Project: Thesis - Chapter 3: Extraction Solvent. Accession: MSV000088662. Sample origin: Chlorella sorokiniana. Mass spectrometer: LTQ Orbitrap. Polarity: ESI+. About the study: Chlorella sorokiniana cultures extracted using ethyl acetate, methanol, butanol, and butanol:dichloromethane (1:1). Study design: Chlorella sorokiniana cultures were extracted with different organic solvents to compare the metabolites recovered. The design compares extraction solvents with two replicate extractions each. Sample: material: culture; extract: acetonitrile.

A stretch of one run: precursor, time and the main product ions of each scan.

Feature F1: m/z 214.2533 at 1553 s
50.910 517 | 61.026 584 | 74.049 473 | 78.967 558 | 188.112 487 | 204.877 1076 | 204.961 3987 | 205.045 648 | 214.253 10000

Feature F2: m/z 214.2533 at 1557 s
78.994 460 | 79.025 527 | 80.870 462 | 100.103 501 | 123.108 464 | 143.071 593 | 147.038 518 | 172.895 522 | 196.043 553 | 204.853 467 | 204.969 3813 | 205.053 651 | 214.253 10000

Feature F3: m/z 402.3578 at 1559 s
121.993 421 | 125.834 453 | 175.213 488 | 204.883 539 | 204.952 506 | 204.959 753 | 204.968 2773 | 204.982 690 | 205.053 679 | 252.173 776 | 258.295 782 | 259.301 496 | 274.209 529 | 279.159 721 | 283.263 10000 | 284.070 1624 | 309.026 493 | 326.806 487 | 331.330 448 | 336.402 463 | 373.229 800 | 386.870 470 | 393.890 432

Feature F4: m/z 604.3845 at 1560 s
204.875 416 | 204.961 2544 | 207.102 10000 | 252.175 453 | 263.164 3525 | 284.071 1392 | 411.685 404 | 418.446 432 | 475.233 6187 | 481.171 426 | 537.468 412

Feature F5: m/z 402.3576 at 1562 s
114.990 541 | 137.974 526 | 204.861 463 | 204.952 1001 | 204.970 3215 | 204.992 499 | 205.056 564 | 207.844 533 | 216.862 507 | 216.895 460 | 258.311 668 | 274.226 636 | 283.263 10000 | 284.069 1772 | 289.762 479 | 302.333 682 | 334.001 548 | 382.169 560 | 386.129 540

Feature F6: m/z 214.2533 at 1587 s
57.958 478 | 67.089 550 | 90.934 480 | 102.050 679 | 105.942 539 | 133.950 659 | 135.855 582 | 144.887 580 | 149.908 624 | 151.823 595 | 152.821 576 | 156.823 620 | 158.175 532 | 161.881 539 | 204.873 968 | 204.958 4690 | 205.044 1007 | 205.963 564 | 214.253 10000

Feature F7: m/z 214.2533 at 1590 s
69.936 550 | 76.911 538 | 93.009 645 | 93.096 623 | 101.915 610 | 135.056 569 | 141.874 615 | 150.054 588 | 156.164 682 | 159.077 625 | 160.953 723 | 185.877 670 | 186.163 686 | 199.249 1045 | 199.955 554 | 202.181 698 | 204.251 576 | 204.870 999 | 204.954 5156 | 205.039 1024 | 214.253 10000

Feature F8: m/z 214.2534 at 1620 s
52.944 623 | 92.861 581 | 97.031 524 | 126.873 792 | 166.146 631 | 193.026 584 | 195.060 559 | 199.246 715 | 199.862 571 | 204.970 4807 | 205.056 950 | 214.253 10000

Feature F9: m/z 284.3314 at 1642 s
65.967 439 | 75.887 600 | 95.985 614 | 98.924 483 | 107.075 569 | 141.168 656 | 148.123 545 | 168.217 543 | 199.229 665 | 204.898 1000 | 204.984 4199 | 205.069 803 | 207.024 638 | 214.757 543 | 222.968 532 | 251.736 609 | 258.291 709 | 258.840 493 | 268.329 516 | 284.331 10000

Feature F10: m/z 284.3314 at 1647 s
69.064 559 | 73.104 709 | 89.046 617 | 104.139 512 | 130.979 569 | 157.851 537 | 162.006 629 | 176.065 545 | 190.816 747 | 204.980 4111 | 204.988 1257 | 205.066 693 | 205.073 649 | 229.962 505 | 253.215 674 | 258.796 599 | 272.883 665 | 284.331 10000

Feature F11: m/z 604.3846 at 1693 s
157.002 448 | 168.932 551 | 169.790 436 | 181.991 497 | 189.931 512 | 199.228 556 | 204.985 905 | 204.993 2974 | 205.006 894 | 205.079 793 | 207.102 10000 | 219.912 466 | 223.773 438 | 241.011 528 | 263.164 4348 | 269.327 454 | 274.259 583 | 276.719 444 | 284.070 2167 | 313.327 522 | 344.703 503 | 371.250 472 | 391.792 522 | 410.281 474 | 461.960 526 | 466.229 446 | 472.459 545 | 475.233 7349

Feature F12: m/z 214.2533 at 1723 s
57.961 675 | 76.965 634 | 81.922 587 | 86.080 721 | 87.921 669 | 103.022 563 | 111.880 653 | 152.977 678 | 165.900 562 | 167.878 556 | 204.901 806 | 204.986 4758 | 205.071 1030 | 211.134 625 | 214.253 10000

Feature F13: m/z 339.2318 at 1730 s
83.060 482 | 86.935 461 | 86.971 471 | 92.972 428 | 95.088 473 | 114.901 566 | 146.119 517 | 164.160 493 | 179.883 432 | 187.990 517 | 199.164 614 | 204.903 515 | 204.972 778 | 204.990 3052 | 205.006 519 | 247.068 423 | 283.169 10000 | 284.070 1462 | 299.951 456 | 302.313 583 | 329.364 464

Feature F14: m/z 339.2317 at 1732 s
204.906 472 | 204.974 518 | 204.990 2109 | 205.008 528 | 258.325 434 | 274.221 453 | 283.169 10000 | 284.069 1290

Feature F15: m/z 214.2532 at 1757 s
71.058 533 | 72.893 551 | 73.909 475 | 73.956 631 | 78.093 535 | 93.009 622 | 93.016 546 | 114.925 622 | 121.944 652 | 125.840 644 | 141.814 549 | 178.963 567 | 179.830 630 | 203.139 604 | 204.905 680 | 204.978 1273 | 204.989 3955 | 214.253 10000

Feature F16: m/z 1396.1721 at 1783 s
541.393 667 | 550.713 687 | 645.535 1147 | 727.406 659 | 806.607 886 | 841.309 1262 | 974.324 1196 | 974.433 949 | 1008.643 740 | 1039.578 693 | 1064.781 843 | 1085.885 648 | 1095.614 5273 | 1117.976 700 | 1127.910 717 | 1128.625 958 | 1132.653 914 | 1132.811 1560 | 1139.687 2854 | 1163.018 10000 | 1189.077 1538 | 1233.127 2605 | 1233.272 1132 | 1317.866 847 | 1323.865 1265 | 1366.776 2661 | 1380.608 953 | 1390.731 2576

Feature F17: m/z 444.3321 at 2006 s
149.023 1024 | 149.084 634 | 156.882 552 | 188.927 717 | 204.991 1504 | 205.001 4463 | 205.011 1381 | 205.020 920 | 214.966 753 | 215.910 787 | 233.909 577 | 245.087 788 | 255.125 698 | 276.846 743 | 284.070 2517 | 286.325 630 | 286.334 706 | 286.345 637 | 315.180 10000 | 338.797 785 | 373.294 845 | 418.508 1076 | 437.789 697

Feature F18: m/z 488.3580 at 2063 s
145.015 679 | 157.826 657 | 172.133 685 | 189.089 650 | 191.127 759 | 204.914 774 | 204.979 948 | 204.998 4041 | 205.019 714 | 205.085 685 | 211.132 665 | 213.233 623 | 252.185 1174 | 258.182 842 | 265.732 635 | 274.262 795 | 277.216 1416 | 284.069 2698 | 285.744 668 | 306.905 698 | 329.391 691 | 338.981 799 | 359.206 10000 | 373.305 746 | 377.768 639 | 448.315 651 | 472.459 966 | 477.807 785

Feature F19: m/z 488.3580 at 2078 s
140.990 490 | 160.046 680 | 204.996 3857 | 205.011 510 | 205.081 806 | 235.929 518 | 252.877 529 | 258.312 889 | 262.915 573 | 277.215 1444 | 280.213 575 | 284.069 2068 | 285.702 540 | 287.723 609 | 293.757 537 | 319.690 612 | 323.107 609 | 333.034 566 | 334.994 629 | 359.206 10000 | 371.454 599 | 386.652 565 | 400.238 612 | 432.885 588 | 466.734 553 | 467.828 592 | 476.223 585 | 477.016 578

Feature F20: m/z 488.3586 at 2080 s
126.990 564 | 127.110 597 | 144.937 591 | 171.922 681 | 177.990 609 | 186.996 628 | 204.909 836 | 204.995 4263 | 205.080 787 | 261.779 582 | 277.217 910 | 284.069 1971 | 304.009 572 | 329.379 552 | 329.389 547 | 359.206 10000 | 398.052 624 | 475.194 643

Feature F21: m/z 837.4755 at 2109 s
284.069 1091 | 302.376 425 | 335.040 479 | 562.390 418 | 563.503 421 | 581.236 4944 | 583.252 10000 | 585.641 426 | 806.647 729 | 837.475 2881

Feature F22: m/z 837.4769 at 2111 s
284.070 1113 | 537.495 456 | 581.237 5078 | 583.252 10000 | 645.554 481 | 806.645 744 | 837.475 3066

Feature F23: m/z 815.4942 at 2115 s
252.166 404 | 269.790 465 | 284.069 1487 | 333.160 468 | 351.251 497 | 456.245 444 | 578.271 624 | 581.282 519 | 589.480 6719 | 590.483 3770 | 591.486 10000 | 598.799 486 | 626.185 418 | 645.546 728 | 789.022 527 | 806.652 646

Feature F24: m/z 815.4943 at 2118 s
249.893 495 | 252.179 540 | 283.197 452 | 284.070 1461 | 329.374 473 | 342.398 447 | 381.374 473 | 389.667 599 | 418.506 632 | 434.896 464 | 472.454 541 | 520.814 442 | 537.966 600 | 539.220 456 | 547.381 421 | 579.048 454 | 579.271 622 | 581.286 743 | 589.481 7617 | 590.483 4019 | 591.486 10000 | 645.575 659 | 708.273 448 | 715.661 565 | 735.281 580 | 764.719 433 | 768.336 453 | 806.652 605

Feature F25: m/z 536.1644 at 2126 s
135.831 446 | 183.916 619 | 204.918 641 | 205.004 2937 | 242.843 448 | 252.190 512 | 265.705 448 | 265.735 531 | 267.895 445 | 281.051 1664 | 283.031 692 | 284.069 1478 | 287.966 472 | 299.062 8965 | 329.393 583 | 335.021 575 | 394.818 431 | 415.037 719 | 448.337 504 | 454.889 473 | 462.037 593 | 495.580 626 | 497.065 456 | 503.107 10000 | 506.354 455

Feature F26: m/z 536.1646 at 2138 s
149.169 435 | 154.005 447 | 204.914 707 | 204.989 509 | 205.000 2832 | 267.079 439 | 274.239 483 | 281.051 1946 | 284.069 1663 | 294.080 424 | 299.062 9336 | 331.117 447 | 348.802 478 | 415.039 803 | 418.476 776 | 438.020 477 | 495.451 490 | 497.325 411 | 503.107 10000 | 530.536 421

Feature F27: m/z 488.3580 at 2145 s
140.098 406 | 165.092 860 | 204.921 536 | 204.988 499 | 205.007 2893 | 205.091 652 | 258.280 501 | 277.216 1216 | 284.070 1702 | 359.207 10000 | 377.900 449 | 427.519 403 | 427.684 584 | 454.999 433 | 472.477 690

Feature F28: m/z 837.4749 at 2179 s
258.312 405 | 284.069 1340 | 329.378 611 | 402.266 423 | 472.406 440 | 537.486 494 | 558.360 407 | 581.236 4976 | 583.252 10000 | 645.582 660 | 715.587 447 | 735.467 482 | 806.660 645 | 831.933 414 | 837.476 2837

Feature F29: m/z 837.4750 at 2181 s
228.256 410 | 236.949 431 | 252.189 650 | 274.243 409 | 284.070 1414 | 348.941 458 | 373.283 490 | 389.652 540 | 398.446 564 | 416.331 427 | 467.442 487 | 472.429 473 | 542.813 472 | 581.236 5708 | 583.253 10000 | 599.423 528 | 645.602 795 | 674.346 412 | 768.985 412 | 787.315 465 | 820.016 481 | 821.356 476 | 837.478 2927

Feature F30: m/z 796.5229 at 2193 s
205.004 3472 | 209.914 539 | 268.854 511 | 279.159 595 | 284.070 2277 | 299.259 974 | 316.719 526 | 317.916 582 | 335.038 649 | 351.956 555 | 362.865 509 | 365.442 580 | 472.457 792 | 521.457 1927 | 522.460 5576 | 523.472 4905 | 524.475 10000 | 525.274 1484 | 535.476 892 | 549.486 2385 | 550.492 5469 | 566.834 586 | 629.558 592 | 645.500 692 | 688.813 603 | 715.677 607 | 735.065 863 | 779.146 668
